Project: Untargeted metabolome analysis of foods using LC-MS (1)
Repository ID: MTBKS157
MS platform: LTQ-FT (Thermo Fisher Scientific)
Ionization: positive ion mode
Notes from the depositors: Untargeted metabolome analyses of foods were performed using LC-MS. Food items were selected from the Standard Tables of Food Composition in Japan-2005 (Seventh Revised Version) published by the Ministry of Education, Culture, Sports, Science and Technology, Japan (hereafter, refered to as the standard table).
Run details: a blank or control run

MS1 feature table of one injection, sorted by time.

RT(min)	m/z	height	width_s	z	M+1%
101.86	727.144	3.9e3	10	-	-
101.86	794.207	3.6e3	10	1	68
101.86	554.463	2.8e3	42	-	-
101.86	359.261	2.6e3	59	-	-
101.89	460.346	3.6e3	24	-	-
101.89	720.563	3.5e3	73	-	-
101.89	673.415	2.7e3	121	-	-
101.92	641.573	6.0e3	87	-	-
101.94	671.546	5.9e3	60	-	-
101.94	953.843	3.9e3	47	-	-
101.94	590.391	3.8e3	29	-	-
101.94	707.587	2.7e3	39	-	-
101.97	849.521	4.7e3	34	-	-
101.97	341.251	4.2e3	56	-	-
101.97	639.537	3.1e3	29	-	-
101.97	328.275	2.7e3	30	-	-
102.00	598.490	6.0e3	94	-	-
102.00	267.268	5.8e3	59	-	-
102.00	654.539	5.4e3	94	-	-
102.00	672.412	5.3e3	89	-	-
102.00	821.504	4.6e3	99	-	-
102.00	717.441	3.5e3	60	-	-
102.03	1380.977	6.0e3	24	-	-
102.05	394.574	6.1e3	10	-	-
102.05	424.925	5.7e3	15	-	-
102.05	738.574	5.3e3	69	1	61
102.05	460.334	4.8e3	16	-	-
102.08	628.385	3.9e3	66	-	-
102.08	717.535	3.9e3	48	-	-
102.11	424.944	5.4e3	27	-	-
102.11	1104.807	4.6e3	17	-	-
102.11	1013.862	3.8e3	42	-	-
102.11	715.556	3.6e3	16	-	-
102.11	1264.130	3.5e3	48	-	-
102.11	774.594	3.1e3	69	-	-
102.11	1109.856	3.0e3	11	-	-
102.14	641.551	2.6e3	40	-	-
102.16	706.584	6.5e3	76	-	-
102.16	460.346	5.1e3	52	-	-
102.16	784.543	3.6e3	82	-	-
